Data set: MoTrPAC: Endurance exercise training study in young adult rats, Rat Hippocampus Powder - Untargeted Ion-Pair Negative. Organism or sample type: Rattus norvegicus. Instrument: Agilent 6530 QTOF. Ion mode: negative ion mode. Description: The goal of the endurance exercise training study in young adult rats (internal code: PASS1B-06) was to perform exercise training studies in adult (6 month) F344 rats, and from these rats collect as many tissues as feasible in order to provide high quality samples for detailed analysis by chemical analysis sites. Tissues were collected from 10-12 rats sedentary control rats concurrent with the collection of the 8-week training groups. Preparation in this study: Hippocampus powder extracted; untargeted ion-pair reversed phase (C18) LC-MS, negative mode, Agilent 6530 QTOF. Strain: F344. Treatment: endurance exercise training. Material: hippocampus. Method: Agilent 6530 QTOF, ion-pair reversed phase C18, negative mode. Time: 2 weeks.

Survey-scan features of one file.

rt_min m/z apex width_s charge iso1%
14.87 834.988 3.2e3 10 1 31
14.87 953.424 2.5e3 11 1 55
14.87 570.286 2.4e3 14 - -
14.87 1004.931 2.3e3 10 - -
14.87 673.307 2.2e3 9 1 67
14.87 758.280 2.2e3 9 - -
14.87 656.781 1.9e3 11 - -
14.87 491.288 1.6e3 10 - -
14.87 1038.394 1.5e3 10 1 60
14.87 618.253 1.3e3 9 - -
14.87 577.099 1.1e3 8 - -
14.87 489.330 1.1e3 9 - -
14.87 1098.164 1.0e3 8 - -
14.87 553.965 9.8e2 11 - -
14.91 496.277 4.3e3 11 - -
14.91 578.291 4.0e3 7 1 35
14.91 983.923 3.9e3 11 - -
14.91 651.328 3.2e3 8 1 42
14.91 919.957 3.0e3 11 1 26
14.91 957.359 2.9e3 10 - -
14.91 994.279 2.6e3 6 1 39
14.91 581.279 2.3e3 7 - -
14.91 666.047 1.3e3 9 - -
14.91 928.223 1.3e3 9 - -
14.91 467.276 1.3e3 11 - -
14.91 823.554 1.2e3 11 - -
14.91 852.522 9.9e2 6 - -
14.91 468.995 9.5e2 11 - -
14.91 978.425 9.4e2 10 - -
14.92 872.388 3.7e3 10 1 52
14.92 714.244 3.3e3 14 1 45
14.92 864.124 3.3e3 11 - -
14.92 892.450 3.0e3 10 1 60
14.92 1049.485 2.8e3 10 - -
14.92 1042.329 2.1e3 9 - -
14.92 843.249 1.9e3 9 - -
14.92 1089.906 1.8e3 11 - -
14.92 1034.065 1.8e3 11 1 60
14.92 637.205 1.8e3 5 - -
14.92 1071.467 1.7e3 10 - -
14.92 1174.877 1.7e3 9 - -
14.92 303.211 1.6e3 5 - -
14.92 751.018 1.1e3 11 - -
14.92 811.539 1.0e3 11 - -
14.94 597.260 3.9e3 5 1 36
14.94 980.946 3.2e3 11 - -
14.94 949.095 2.7e3 11 1 46
14.94 711.271 1.9e3 11 1 39
14.94 799.216 1.7e3 12 1 43
14.94 1091.527 1.6e3 11 1 64
14.94 573.270 1.5e3 11 - -
14.94 996.667 1.5e3 9 - -
14.94 1119.040 1.5e3 11 1 49
14.94 701.300 1.2e3 5 - -
14.94 1054.264 1.2e3 4 - -
14.96 1067.531 3.0e3 11 1 57
14.96 586.217 2.8e3 11 - -
14.96 557.249 2.0e3 4 - -
14.96 925.096 1.8e3 10 - -
14.96 1152.501 1.7e3 11 - -
14.96 884.185 1.7e3 8 - -
14.96 688.270 1.7e3 9 - -
14.96 708.296 1.6e3 13 - -
14.96 446.255 1.5e3 5 - -
14.96 671.186 1.3e3 10 - -
14.96 1010.067 1.3e3 10 - -
14.96 566.291 1.2e3 10 - -
14.96 528.434 1.2e3 5 - -
14.96 475.292 1.2e3 4 - -
14.96 634.234 1.1e3 9 - -
14.97 494.261 3.0e3 11 - -
14.97 755.156 2.9e3 10 - -
14.97 604.308 2.8e3 5 - -
14.97 691.247 2.7e3 11 1 30
14.97 1043.533 2.2e3 3 - -
14.97 1074.238 1.4e3 4 - -
14.97 969.157 1.2e3 9 - -
14.97 143.982 1.1e3 11 - -
14.97 689.236 9.6e2 11 - -
15.01 637.251 1.3e3 4 - -
15.02 523.288 2.5e3 5 - -
15.02 607.266 2.3e3 4 - -
15.02 882.530 1.6e3 4 - -
15.02 580.114 1.6e3 4 - -
15.02 629.245 1.3e3 5 - -
15.02 925.164 1.2e3 6 - -
15.02 491.323 1.2e3 12 - -
15.02 552.324 1.2e3 8 - -
15.02 668.627 1.1e3 5 - -
15.02 685.358 1.1e3 5 - -
15.02 1104.133 1.0e3 4 - -
15.02 799.274 9.6e2 5 - -
15.02 835.049 9.5e2 5 - -
15.04 983.994 3.5e3 5 1 29
15.04 679.246 3.3e3 6 1 28
15.04 578.346 3.2e3 5 1 42
15.04 764.222 2.8e3 5 - -
15.04 591.292 2.5e3 5 - -
15.04 849.199 2.3e3 4 - -
15.04 362.237 1.9e3 4 - -
